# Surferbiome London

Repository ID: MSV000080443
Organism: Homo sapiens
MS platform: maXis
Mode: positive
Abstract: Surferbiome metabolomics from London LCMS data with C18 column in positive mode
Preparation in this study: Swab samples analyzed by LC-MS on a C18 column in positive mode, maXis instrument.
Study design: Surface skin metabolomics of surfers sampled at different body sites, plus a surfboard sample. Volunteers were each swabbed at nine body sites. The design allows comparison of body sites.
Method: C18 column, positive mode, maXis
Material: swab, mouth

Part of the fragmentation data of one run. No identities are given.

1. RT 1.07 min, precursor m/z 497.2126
- 337.105;100.0
- 338.106;39.5
- 365.134;20.5
- 261.106;7.4
- 127.084;6.4
- 168.062;6.4
- 289.211;6.3
- 221.076;6.0
- 156.089;5.7
- 173.937;5.7
- 163.037;5.5
- 387.060;5.5
- 166.092;5.4
- 335.180;5.4
- 153.069;5.3
- 105.028;5.2
- 495.261;5.0
- 226.119;4.8
- 285.145;4.8
- 127.039;4.7
- 233.090;4.7
- 329.015;4.6

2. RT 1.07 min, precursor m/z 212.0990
- 149.060;100.0
- 105.032;34.4
- 150.064;20.0
- 167.069;10.5
- 123.073;7.0
- 125.065;6.9
- 177.055;6.9
- 108.089;6.7
- 194.083;6.4
- 135.085;6.3
- 104.895;6.1
- 143.104;6.0
- 149.106;6.0
- 151.075;5.9
- 77.044;5.7
- 152.163;5.7
- 155.098;5.6
- 177.110;5.6
- 193.164;5.5
- 193.933;5.2
- 151.120;4.9
- 199.024;4.8

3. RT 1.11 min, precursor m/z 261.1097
- 261.112;100.0
- 115.060;24.8
- 205.076;24.4
- 245.101;22.2
- 120.081;21.9
- 105.028;21.5
- 214.042;21.5
- 125.070;21.2
- 86.060;20.9
- 114.085;20.9
- 227.161;20.9
- 160.992;20.6
- 140.119;20.3
- 209.147;20.3
- 75.039;19.6
- 82.027;19.3
- 143.109;18.7
- 207.134;17.7
- 103.051;17.4
- 126.057;17.4
- 151.074;17.4
- 159.978;17.4

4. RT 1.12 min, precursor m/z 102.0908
- 102.089;100.0
- 88.020;19.9
- 79.015;19.4
- 84.955;14.7
- 97.027;11.3
- 83.084;11.0

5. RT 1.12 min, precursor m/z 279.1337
- 233.131;100.0
- 191.086;92.8
- 136.075;75.3
- 117.069;70.7
- 279.137;51.3
- 225.078;49.3
- 95.048;48.7
- 260.154;46.7
- 245.124;46.1
- 83.046;44.8
- 219.115;44.8
- 126.088;44.2
- 127.080;43.5
- 153.054;39.6
- 222.023;39.6
- 116.072;39.0
- 243.085;39.0
- 118.081;38.3
- 143.100;38.3
- 226.847;37.7
- 196.113;36.3
- 166.088;35.1

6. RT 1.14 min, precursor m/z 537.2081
- 337.103;100.0
- 292.959;23.6
- 338.111;22.3
- 325.200;17.8
- 257.136;17.0
- 177.116;16.5
- 225.110;15.8
- 226.096;15.8
- 266.071;15.8
- 366.150;15.8
- 207.076;15.5
- 354.229;15.5
- 377.076;15.3
- 374.997;15.0
- 317.691;14.8
- 218.186;14.5
- 461.735;14.5
- 118.097;14.3
- 198.119;14.0
- 254.019;14.0
- 206.108;13.8
- 180.062;13.5

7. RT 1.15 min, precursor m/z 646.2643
- 149.059;100.0
- 337.105;66.8
- 315.120;60.4
- 332.152;39.1
- 150.063;35.8
- 316.128;19.7
- 333.192;16.8
- 163.034;15.4
- 315.181;14.5
- 151.184;13.5
- 483.199;13.3
- 380.006;12.8
- 337.142;12.6
- 262.909;12.1
- 586.029;11.8
- 424.891;11.6
- 341.851;11.1
- 371.085;11.1
- 403.129;11.1
- 477.249;11.1
- 495.259;11.1
- 333.156;10.9

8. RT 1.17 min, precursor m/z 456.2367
- 163.075;100.0
- 114.087;96.4
- 100.911;77.3
- 423.156;68.2
- 163.095;67.3
- 377.222;62.7
- 315.033;60.0
- 217.074;57.3
- 233.072;56.3
- 297.135;56.3
- 164.079;55.5
- 144.133;52.7
- 149.059;52.7
- 271.078;50.0
- 353.026;48.2
- 338.186;47.3
- 240.097;45.5
- 100.991;44.6
- 239.135;44.6
- 337.100;44.6
- 371.234;44.6
- 279.086;43.6

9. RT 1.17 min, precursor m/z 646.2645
- 149.059;100.0
- 337.105;90.8
- 332.148;66.5
- 315.121;32.7
- 150.063;31.7
- 595.756;19.7
- 333.207;17.1
- 334.162;17.1
- 395.155;16.4
- 307.210;15.6
- 305.130;14.8
- 245.039;14.6
- 331.109;14.1
- 333.142;13.8
- 415.236;13.3
- 221.070;12.8
- 274.999;12.5
- 352.227;12.5
- 475.136;12.5
- 160.985;12.3
- 229.050;12.3
- 472.056;12.3

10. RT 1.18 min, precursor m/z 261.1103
- 261.113;100.0
- 143.103;46.1
- 243.025;21.9
- 190.980;21.7
- 147.050;20.5
- 86.097;20.2
- 173.133;19.9
- 74.949;19.7
- 149.113;19.7
- 125.098;19.1
- 225.114;19.1
- 127.084;18.5
- 181.087;18.5
- 230.050;18.5
- 132.096;18.2
- 185.011;18.2
- 201.076;18.2
- 169.095;17.9
- 199.056;17.9
- 243.150;17.9
- 162.003;17.7
- 206.068;17.7

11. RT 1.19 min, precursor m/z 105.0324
- 105.033;100.0
- 82.049;11.9

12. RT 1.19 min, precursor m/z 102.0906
- 102.090;100.0
- 97.029;23.7
- 79.015;21.2
- 84.957;21.2
- 88.022;21.2
- 91.024;8.7

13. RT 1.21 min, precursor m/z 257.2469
- 257.250;100.0
- 163.072;63.0
- 157.083;41.2
- 105.033;34.0
- 191.161;31.9
- 144.138;31.5
- 181.157;31.5
- 109.113;30.7
- 103.076;29.4
- 125.090;28.6
- 109.061;28.1
- 183.140;28.1
- 163.105;27.3
- 240.162;27.3
- 235.085;25.6
- 238.124;25.6
- 205.116;24.8
- 206.999;24.4
- 160.992;24.0
- 90.061;23.1
- 154.956;23.1
- 113.960;22.7

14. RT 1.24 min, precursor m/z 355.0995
- 163.040;100.0
- 164.041;59.2
- 155.105;36.7
- 145.044;33.7
- 231.140;33.7
- 197.007;30.1
- 337.167;29.6
- 338.918;29.6
- 328.860;29.1
- 157.089;28.6
- 194.127;27.5
- 209.084;27.5
- 315.008;27.5
- 143.109;27.1
- 241.143;27.1
- 163.072;26.5
- 242.175;26.5
- 225.144;25.5
- 114.090;25.0
- 336.988;25.0
- 145.025;24.0
- 135.042;23.5

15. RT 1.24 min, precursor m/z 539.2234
- 337.105;100.0
- 225.105;51.0
- 365.137;38.6
- 338.105;38.0
- 228.136;29.5
- 255.043;23.4
- 285.062;22.1
- 127.086;21.1
- 457.189;20.5
- 226.105;20.1
- 227.099;20.1
- 211.101;19.5
- 168.086;18.8
- 229.104;18.8
- 377.083;18.5
- 377.041;18.2
- 398.081;18.2
- 225.141;17.9
- 160.131;17.5
- 292.034;17.5
- 537.135;17.2
- 360.211;16.9

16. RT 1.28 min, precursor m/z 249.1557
- 114.089;100.0
- 136.073;37.5
- 160.997;25.4
- 117.090;24.7
- 84.076;24.4
- 115.096;24.0
- 124.057;24.0
- 159.094;22.6
- 105.031;21.9
- 231.133;21.6
- 197.119;20.8
- 215.093;20.5
- 90.053;18.7
- 196.104;18.7
- 133.098;17.7
- 249.154;16.3
- 139.076;15.2
- 193.123;15.2
- 197.080;15.2
- 191.068;13.8
- 207.122;13.8
- 213.113;12.7

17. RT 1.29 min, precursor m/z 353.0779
- 163.040;100.0
- 114.092;34.6
- 164.043;28.6
- 81.031;27.8
- 282.082;27.8
- 351.218;26.5
- 179.028;25.6
- 328.183;24.4
- 245.063;23.9
- 243.029;23.5
- 239.118;23.1
- 285.172;23.1
- 183.096;22.6
- 353.082;22.6
- 117.088;21.8
- 115.119;21.4
- 334.297;20.9
- 335.118;20.9
- 184.071;20.5
- 314.014;20.5
- 91.060;20.1
- 195.059;20.1

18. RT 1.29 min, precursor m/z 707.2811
- 365.135;100.0
- 366.137;39.4
- 364.980;18.0
- 427.123;16.5
- 117.139;16.3
- 462.184;15.5
- 382.040;15.3
- 396.238;15.3
- 379.100;14.0
- 175.098;13.8
- 475.956;13.5
- 426.105;13.3
- 163.075;12.6
- 355.098;12.6
- 213.107;12.3
- 367.148;12.3
- 368.203;12.3
- 271.081;12.1
- 541.067;12.1
- 427.970;11.1
- 308.960;10.8
- 383.084;10.8

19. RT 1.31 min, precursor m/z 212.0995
- 149.059;100.0
- 150.062;26.0
- 105.032;21.8
- 133.028;14.6
- 110.039;7.9
- 151.124;7.8
- 167.075;7.2
- 135.042;6.9
- 82.009;6.4
- 114.058;6.3
- 93.072;6.2
- 105.054;6.1
- 123.080;6.1
- 165.053;6.1
- 196.127;6.0
- 165.020;5.9
- 195.120;5.9
- 185.935;5.8
- 193.123;5.8
- 151.035;5.6
- 84.961;5.3
- 97.102;5.2

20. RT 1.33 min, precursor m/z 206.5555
- 188.073;100.0
- 105.035;62.3
- 157.047;49.7
- 189.072;44.0
- 111.080;43.5
- 177.074;36.6
- 142.062;33.5
- 195.050;33.5
- 107.085;32.5
- 146.056;31.9
- 133.071;29.3
- 190.975;29.3
- 154.077;28.8
- 171.063;28.3
- 188.096;26.2
- 116.963;25.7
- 160.988;24.6
- 124.085;24.1
- 171.096;23.6
- 191.076;23.6
- 165.051;23.0
- 136.110;22.5

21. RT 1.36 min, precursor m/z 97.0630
- 97.063;100.0
- 79.053;57.1

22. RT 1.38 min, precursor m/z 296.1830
- 183.099;100.0
- 184.101;13.6
- 119.082;10.4
- 137.100;9.9
- 166.084;9.3
- 168.101;9.3
- 114.094;8.9
- 177.163;8.7
- 126.059;8.5
- 135.004;8.5
- 105.034;8.4
- 165.089;8.4
- 136.073;8.2
- 203.077;8.2
- 201.158;8.0
- 235.045;7.8
- 269.078;7.8
- 281.212;7.7
- 261.181;7.6
- 169.072;7.4
- 235.076;7.0
- 277.064;7.0

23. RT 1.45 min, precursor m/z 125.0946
- 125.094;100.0
- 107.086;28.7
- 97.100;28.2
- 93.020;27.8
- 84.047;26.0

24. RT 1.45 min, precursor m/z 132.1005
- 132.100;100.0
- 86.095;18.7
- 113.967;14.4
- 87.099;11.6
- 94.080;10.9
- 113.058;10.9
- 116.105;9.4
- 115.072;8.5

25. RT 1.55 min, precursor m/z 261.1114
- 261.111;100.0
- 89.936;31.8
- 227.179;30.6
- 91.056;27.2
- 107.085;26.8
- 86.091;25.7
- 185.100;22.6
- 90.053;22.2
- 100.110;21.1
- 105.034;21.1
- 183.110;21.1
- 227.054;21.1
- 162.003;20.7
- 232.086;20.7
- 244.022;20.7
- 112.084;20.3
- 144.112;19.9
- 242.174;19.5
- 244.153;19.5
- 180.200;19.2
- 245.070;19.2
- 99.047;18.8

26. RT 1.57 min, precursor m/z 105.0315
- 105.032;100.0
- 93.022;20.9

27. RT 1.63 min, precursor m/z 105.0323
- 105.031;100.0
- 86.782;2.3

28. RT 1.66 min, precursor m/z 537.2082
- 337.104;100.0
- 338.108;16.7
- 244.127;13.5
- 377.086;13.4
- 534.296;10.4
- 225.110;9.9
- 338.156;9.8
- 245.132;9.2
- 474.248;8.4
- 233.059;8.0
- 380.231;7.8
- 297.128;7.4
- 137.021;7.0
- 365.160;7.0
- 437.746;7.0
- 410.281;6.9
- 137.070;6.8
- 352.701;6.8
- 127.086;6.6
- 339.115;6.6
- 179.004;6.4
- 194.962;6.4

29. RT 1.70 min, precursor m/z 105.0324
- 105.031;100.0
- 87.005;14.6
- 81.008;9.9

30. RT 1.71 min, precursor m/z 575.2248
- 337.103;100.0
- 365.140;85.8
- 338.107;46.9
- 366.139;39.2
- 233.077;28.4
- 455.685;24.1
- 261.110;23.8
- 557.291;21.0
- 127.090;20.1
- 334.206;19.8
- 403.113;19.8
- 262.110;19.1
- 198.128;18.8
- 218.074;18.8
- 366.950;18.2
- 149.053;17.6
- 573.275;16.7
- 304.114;16.4
- 261.882;16.1
- 512.977;16.1
- 333.160;15.7
- 199.032;15.4

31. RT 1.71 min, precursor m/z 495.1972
- 337.103;100.0
- 338.107;21.1
- 183.107;11.4
- 115.983;7.0
- 233.078;6.9
- 194.061;6.8
- 339.119;6.6
- 247.100;6.5
- 279.019;6.4
- 317.164;6.4
- 244.131;6.1
- 281.138;6.1
- 288.090;5.9
- 340.110;5.8
- 364.171;5.8
- 209.078;5.5
- 377.075;5.5
- 196.202;5.4
- 334.097;5.4
- 86.058;5.3
- 488.149;5.3
- 331.135;5.2

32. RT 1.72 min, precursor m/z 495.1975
- 337.106;100.0
- 338.109;38.2
- 185.084;13.8
- 339.108;10.4
- 278.107;8.5
- 195.120;7.5
- 263.154;7.1
- 338.148;7.0
- 323.175;6.8
- 286.052;6.7
- 223.185;6.6
- 160.987;6.5
- 451.118;6.3
- 232.074;6.2
- 413.104;6.2
- 186.081;6.1
- 336.845;6.1
- 399.044;6.1
- 281.100;6.0
- 493.199;6.0
- 154.055;5.9
- 330.170;5.9

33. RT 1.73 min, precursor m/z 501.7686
- 424.727;100.0
- 256.082;74.5
- 425.227;73.5
- 337.121;71.5
- 149.061;69.4
- 261.056;69.4
- 240.125;68.4
- 209.112;67.4
- 227.101;66.4
- 195.114;63.3
- 190.170;62.3
- 277.166;62.3
- 420.213;61.2
- 323.175;60.2
- 184.069;59.2
- 246.138;58.2
- 201.088;56.1
- 365.136;55.1
- 446.230;55.1
- 155.086;54.1
- 315.124;54.1
- 373.129;54.1

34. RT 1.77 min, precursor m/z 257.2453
- 257.247;100.0
- 239.148;78.6
- 241.103;57.1
- 86.097;52.4
- 231.064;51.2
- 248.082;42.8
- 113.113;42.3
- 163.075;41.7
- 109.063;41.1
- 196.221;41.1
- 197.087;39.9
- 204.053;39.3
- 75.042;38.7
- 89.056;38.1
- 221.150;38.1
- 209.111;37.5
- 221.120;37.5
- 217.036;36.9
- 223.132;36.9
- 157.084;35.7
- 211.103;35.7
- 240.159;35.7

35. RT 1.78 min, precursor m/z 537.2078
- 337.105;100.0
- 338.111;27.7
- 225.109;22.1
- 252.137;13.0
- 244.130;12.5
- 447.141;11.9
- 362.130;11.7
- 376.161;11.3
- 163.042;10.7
- 222.002;10.4
- 216.089;10.1
- 438.741;10.1
- 260.273;9.6
- 340.119;9.6
- 424.150;9.6
- 366.145;9.4
- 368.180;9.4
- 257.098;9.3
- 226.126;8.8
- 149.058;8.7
- 283.122;8.7
- 185.095;8.4

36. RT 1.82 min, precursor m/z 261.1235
- 207.134;100.0
- 207.099;79.3
- 227.090;69.8
- 194.826;62.1
- 186.130;61.2
- 139.036;60.3
- 165.089;58.6
- 195.226;57.8
- 225.115;57.8
- 227.173;57.8
- 142.053;56.9
- 107.083;56.0
- 99.078;55.2
- 97.098;53.5
- 117.056;53.5
- 221.141;53.5
- 243.161;53.5
- 127.070;51.7
- 171.065;51.7
- 203.083;51.7
- 173.115;50.9
- 133.098;50.0

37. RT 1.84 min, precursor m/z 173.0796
- 137.061;100.0
- 155.071;47.7
- 114.090;39.9
- 173.078;37.4
- 155.107;37.0
- 154.087;24.2
- 127.075;23.8
- 108.978;23.1
- 129.016;22.8
- 131.943;22.8
- 81.070;22.1
- 109.070;21.7
- 157.082;21.7
- 157.109;21.0
- 126.087;20.3
- 156.073;19.6
- 112.115;19.2
- 127.124;19.2
- 116.105;18.9
- 115.073;18.5
- 125.964;18.5
- 101.091;18.2

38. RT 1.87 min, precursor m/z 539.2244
- 337.104;100.0
- 338.107;25.1
- 225.111;15.8
- 223.091;11.6
- 220.057;7.6
- 365.137;7.6
- 147.072;7.5
- 244.130;6.9
- 398.005;6.1
- 339.106;6.0
- 141.095;5.7
- 311.146;5.7
- 516.658;5.6
- 337.032;5.5
- 188.135;5.4
- 129.987;5.2
- 240.221;5.1
- 338.164;5.1
- 537.301;5.0
- 149.058;4.9
- 291.023;4.8
- 339.145;4.8

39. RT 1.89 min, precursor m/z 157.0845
- 157.084;100.0
- 97.063;74.2
- 95.083;49.3
- 138.096;28.8
- 139.080;28.8
- 141.087;28.8
- 123.078;27.5
- 93.068;26.6
- 95.052;26.6
- 129.054;26.2
- 83.048;25.3
- 140.129;24.0
- 98.853;19.2
- 98.090;18.8

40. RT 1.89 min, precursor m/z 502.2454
- 188.127;100.0
- 337.102;20.9
- 155.080;17.3
- 114.015;16.4
- 142.123;16.2
- 399.104;12.9
- 303.206;12.5
- 499.089;12.2
- 424.740;12.0
- 341.142;11.8
- 463.219;11.8
- 115.104;11.6
- 300.985;11.1
- 404.092;11.1
- 147.077;10.9
- 273.144;10.5
- 337.211;10.5
- 261.111;10.2
- 320.102;10.2
- 153.995;9.8
- 349.156;9.8
- 299.160;9.5

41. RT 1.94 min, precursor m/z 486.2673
- 155.080;100.0
- 127.084;98.0
- 486.266;80.3
- 409.239;52.6
- 229.151;52.2
- 188.128;40.6
- 380.228;35.7
- 126.055;35.4
- 244.132;33.7
- 312.176;32.9
- 255.170;28.9
- 375.174;28.9
- 478.252;27.7
- 129.062;26.9
- 477.276;26.1
- 198.122;25.3
- 225.111;25.3
- 285.184;25.3
- 308.103;25.3
- 182.009;24.9
- 282.182;24.9
- 440.162;24.5

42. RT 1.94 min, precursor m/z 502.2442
- 188.128;100.0
- 190.142;28.4
- 189.132;25.3
- 142.121;19.6
- 115.112;19.3
- 304.110;17.3
- 421.726;16.7
- 261.103;16.4
- 283.150;16.4
- 221.085;15.3
- 165.058;14.4
- 199.114;13.8
- 341.851;13.8
- 163.067;13.3
- 494.737;13.3
- 267.961;13.1
- 365.138;12.7
- 113.094;12.4
- 137.093;12.2
- 147.072;12.2
- 279.139;12.2
- 317.178;12.2

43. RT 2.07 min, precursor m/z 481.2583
- 481.261;100.0
- 404.221;37.8
- 155.082;34.4
- 127.085;31.6
- 339.165;31.2
- 472.249;29.7
- 186.123;26.2
- 312.174;24.7
- 244.131;24.5
- 380.227;23.9
- 233.072;22.2
- 294.150;18.3
- 252.136;15.9
- 283.172;15.9
- 185.038;14.6
- 129.091;13.5
- 264.161;13.5
- 279.124;13.3
- 181.088;13.1
- 236.144;13.1
- 322.657;12.9
- 213.072;12.7

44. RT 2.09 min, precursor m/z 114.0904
- 114.090;100.0
- 96.937;6.2
- 82.886;4.3
- 97.062;4.0
- 96.077;4.0
- 95.087;3.6
- 97.121;2.6

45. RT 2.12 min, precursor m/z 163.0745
- 163.074;100.0
- 105.031;66.0
- 139.055;25.7
- 137.093;21.9
- 106.030;21.2
- 120.081;21.2
- 98.070;20.8
- 117.036;20.8
- 147.101;18.1
- 113.956;17.7
- 123.075;17.4
- 143.076;17.4
- 135.050;16.7
- 111.079;16.0
- 121.096;15.3
- 129.088;14.6
- 144.074;13.9
- 97.991;13.5
- 108.050;9.4
- 144.000;4.9

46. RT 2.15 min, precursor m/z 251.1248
- 251.128;100.0
- 149.099;41.1
- 178.048;30.2
- 83.084;28.7
- 225.800;27.9
- 119.088;26.8
- 215.020;25.7
- 215.131;25.7
- 143.066;25.3
- 153.094;24.5
- 135.087;23.8
- 233.077;23.8
- 101.057;23.4
- 179.105;23.0
- 244.124;23.0
- 188.139;22.6
- 119.055;21.9
- 204.027;21.9
- 215.154;21.9
- 235.115;21.9
- 235.140;21.9
- 195.048;21.5

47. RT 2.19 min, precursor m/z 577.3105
- 577.307;100.0
- 337.104;90.0
- 365.141;89.5
- 203.102;51.2
- 403.209;48.8
- 338.111;45.6
- 265.120;34.4
- 354.701;30.7
- 155.079;30.2
- 156.087;29.0
- 127.086;28.8
- 126.051;27.8
- 267.121;25.1
- 500.277;21.9
- 257.041;21.2
- 263.142;21.2
- 218.116;21.0
- 331.154;20.5
- 312.677;19.5
- 441.164;19.5
- 228.136;19.3
- 363.087;19.0

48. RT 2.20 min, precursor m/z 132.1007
- 132.101;100.0
- 86.094;75.8
- 87.097;11.6
- 97.989;10.7
- 114.855;10.5
- 115.111;10.3
- 101.928;5.3

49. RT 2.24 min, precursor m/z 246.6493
- 86.094;100.0
- 211.132;60.8
- 232.139;42.3
- 187.097;35.6
- 153.088;31.2
- 99.042;29.6
- 95.048;29.2
- 124.083;27.2
- 140.081;25.0
- 209.116;24.6
- 169.085;24.3
- 169.120;23.4
- 213.114;23.0
- 197.103;21.2
- 89.026;20.8
- 229.144;19.7
- 107.054;18.4
- 182.121;17.7
- 99.084;17.3
- 168.135;16.8
- 236.092;16.8
- 167.059;16.4

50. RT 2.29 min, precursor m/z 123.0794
- 123.079;100.0
- 82.024;48.4
- 94.965;27.4
- 104.044;26.0
- 95.084;22.8
- 105.071;22.8
- 102.032;20.1
- 95.044;18.3
- 107.073;18.3
- 88.867;9.6

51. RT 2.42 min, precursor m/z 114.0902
- 114.091;100.0
- 91.056;6.5
- 95.087;5.3
- 87.042;4.8
- 97.061;4.2
- 94.889;3.8
- 91.098;1.7

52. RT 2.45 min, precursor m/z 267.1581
- 267.155;100.0
- 112.087;70.5
- 249.152;56.6
- 187.094;47.6
- 251.150;45.9
- 193.087;41.8
- 139.114;33.6
- 185.081;31.6
- 138.131;31.2
- 265.163;29.9
- 99.041;29.1
- 223.162;29.1
- 195.128;28.7
- 185.122;27.0
- 167.107;26.6
- 173.090;26.6
- 123.073;26.2
- 222.153;25.8
- 227.122;25.0
- 191.147;24.6
- 248.125;24.2
- 250.159;24.2

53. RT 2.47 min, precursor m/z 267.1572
- 267.158;100.0
- 222.149;47.5
- 249.146;43.7
- 149.096;34.0
- 129.068;29.8
- 164.028;28.6
- 111.079;27.3
- 101.021;26.9
- 260.096;26.9
- 251.128;26.5
- 177.049;26.0
- 197.121;26.0
- 209.078;25.6
- 220.922;25.2
- 176.148;24.8
- 94.062;24.4
- 107.048;24.4
- 124.083;24.4
- 210.146;24.4
- 128.065;24.0
- 178.128;24.0
- 221.116;24.0

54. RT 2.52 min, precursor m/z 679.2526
- 365.137;100.0
- 337.105;55.8
- 366.141;20.9
- 338.102;13.0
- 367.152;10.2
- 369.188;8.3
- 385.217;8.3
- 467.180;7.3
- 360.109;7.1
- 365.238;6.9
- 409.094;6.9
- 351.146;6.7
- 127.073;6.4
- 485.772;6.4
- 167.062;6.2
- 90.052;5.9
- 455.194;5.9
- 243.087;5.7
- 437.140;5.7
- 163.075;5.6
- 138.051;5.5
- 197.225;5.5

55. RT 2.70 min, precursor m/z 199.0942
- 199.095;100.0
- 163.110;17.1
- 181.085;14.5
- 181.120;13.6
- 183.101;12.2
- 126.138;11.7
- 157.082;10.2
- 119.086;10.0
- 143.069;9.3
- 137.095;9.0
- 173.055;9.0
- 182.060;8.9
- 152.085;8.5
- 167.101;8.5
- 180.108;8.5
- 162.132;8.3
- 82.070;8.2
- 123.078;8.2
- 140.046;8.1
- 155.069;8.1
- 173.081;8.1
- 127.120;7.9

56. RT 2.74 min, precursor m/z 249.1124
- 249.111;100.0
- 99.042;16.0
- 231.116;15.5
- 213.106;12.0
- 131.086;11.9
- 185.109;11.9
- 159.077;11.1
- 187.074;11.1
- 173.095;11.0
- 148.108;10.4
- 177.140;9.5
- 191.073;9.3
- 232.174;9.1
- 233.148;9.1
- 195.037;9.0
- 117.092;8.7
- 229.996;8.7
- 233.124;8.6
- 187.114;8.3
- 93.072;8.2
- 120.079;8.2
- 191.106;8.2

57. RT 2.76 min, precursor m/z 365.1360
- 365.137;100.0
- 167.070;26.5
- 172.130;23.7
- 363.184;19.0
- 200.066;16.7
- 212.092;14.9
- 273.071;14.3
- 178.122;13.3
- 161.131;12.8
- 256.814;12.3
- 207.111;12.2
- 349.214;12.2
- 341.124;12.0
- 111.044;11.9
- 87.046;11.7
- 93.036;11.7
- 152.045;11.7
- 196.104;11.4
- 132.103;11.2
- 312.223;11.2
- 122.025;11.0
- 197.152;11.0

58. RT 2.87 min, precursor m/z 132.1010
- 132.101;100.0
- 86.094;41.1
- 95.084;29.0
- 115.077;12.9
- 97.090;11.2

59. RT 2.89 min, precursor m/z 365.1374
- 365.137;100.0
- 167.072;88.0
- 345.134;21.2
- 236.141;18.0
- 162.067;17.8
- 209.076;15.9
- 209.113;15.6
- 120.082;12.4
- 201.122;12.4
- 346.133;11.8
- 261.120;11.2
- 165.084;11.1
- 313.105;10.5
- 327.218;10.5
- 349.194;10.0
- 346.195;9.8
- 129.957;9.5
- 147.115;9.5
- 173.134;9.4
- 170.119;9.1
- 155.080;9.0
- 191.087;9.0

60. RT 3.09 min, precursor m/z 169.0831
- 133.099;100.0
- 169.084;100.0
- 141.052;95.8
- 151.110;87.3
- 105.071;78.7
- 133.064;74.5
- 113.962;72.4
- 127.037;72.4
- 141.121;72.4
- 98.056;68.1
- 152.009;68.1
- 96.047;66.0
- 109.069;62.7
- 111.082;62.7
- 152.102;61.7
- 111.119;59.6
- 151.076;56.4
- 151.035;54.2
- 109.030;50.0
- 114.092;48.9
- 121.105;40.4
